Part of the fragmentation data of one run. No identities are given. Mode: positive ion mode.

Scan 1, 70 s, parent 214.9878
90.9484 48
116.0711 392
116.9642 35
126.1289 36
131.9747 96
132.9586 903
149.9612 103
150.9691 562
155.9749 111
160.0465 78
171.0082 38
173.9607 47
173.9847 202
182.9749 52
191.9720 575
198.0762 999
198.1127 546

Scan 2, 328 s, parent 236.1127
76.6159 48
76.6204 62
76.6258 139
76.6295 76
103.3809 53
109.3962 47
153.9798 205
159.0654 999

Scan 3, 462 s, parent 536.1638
91.0578 87
149.0449 207
167.0555 213
221.0852 36
223.0646 65
225.0429 39
239.0951 52
281.0511 209
283.0318 81
299.0620 999
344.9771 120
357.2769 46
359.0294 73
415.0368 150
503.1078 50

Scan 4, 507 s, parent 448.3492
83.0862 66
95.0860 39
97.1017 40
111.1174 36
150.0678 179
151.0756 791
152.0830 83
163.0752 32
165.0917 49
166.0947 32
177.0917 63
181.0859 33
189.0915 50
191.1069 277
205.1230 41
412.3341 240
430.3443 999
448.3543 58

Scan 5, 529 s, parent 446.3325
150.0680 182
151.0756 999
152.0835 102
164.0831 70
165.0911 237
166.0945 94
173.0961 57
175.1125 56
177.0909 104
178.0951 50
187.1125 74
189.0911 90
191.1070 338
192.1103 71
205.1228 77
206.1260 67
400.3332 284
428.3243 393

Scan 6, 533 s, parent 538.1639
91.0581 185
149.0449 340
151.0424 72
167.0554 385
169.0526 99
264.2690 299
281.0519 113
283.0494 133
299.0616 708
300.0624 423
301.0597 999
306.7798 75
306.8101 91
306.8391 90
346.9761 217
361.0249 89
417.0356 278
505.1045 106

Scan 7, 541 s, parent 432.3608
150.0677 132
151.0755 536
152.0834 56
164.0835 42
165.0913 80
166.0949 40
177.0912 26
189.0913 21
191.1068 181
205.1227 27
414.3496 999

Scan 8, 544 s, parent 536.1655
91.0580 98
149.0451 209
167.0556 242
221.0844 41
223.0640 46
225.0428 46
239.0950 75
281.0513 190
283.0308 68
299.0619 999
344.9767 166
359.0288 87
415.0370 133
503.1073 62

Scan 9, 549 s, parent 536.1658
91.0580 87
149.0450 213
167.0556 230
221.0844 40
223.0634 50
225.0434 48
239.0951 83
281.0511 205
283.0307 56
299.0618 999
344.9764 155
359.0282 70
415.0366 136
503.1077 50

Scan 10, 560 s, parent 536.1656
91.0580 92
149.0451 204
167.0556 236
221.0852 40
223.0648 38
225.0438 39
239.0952 63
281.0511 212
283.0302 59
299.0619 999
306.8636 25
344.9768 150
359.0285 78
415.0372 145
503.1053 54

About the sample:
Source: Mus musculus
Instrument: Q Exactive
Sample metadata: method: C18 reverse phase, positive ESI, Q Exactive; material: feces; health: healthy; extract: methanol-water (4:1)
Data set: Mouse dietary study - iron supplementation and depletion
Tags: Dietary study, iron, metals
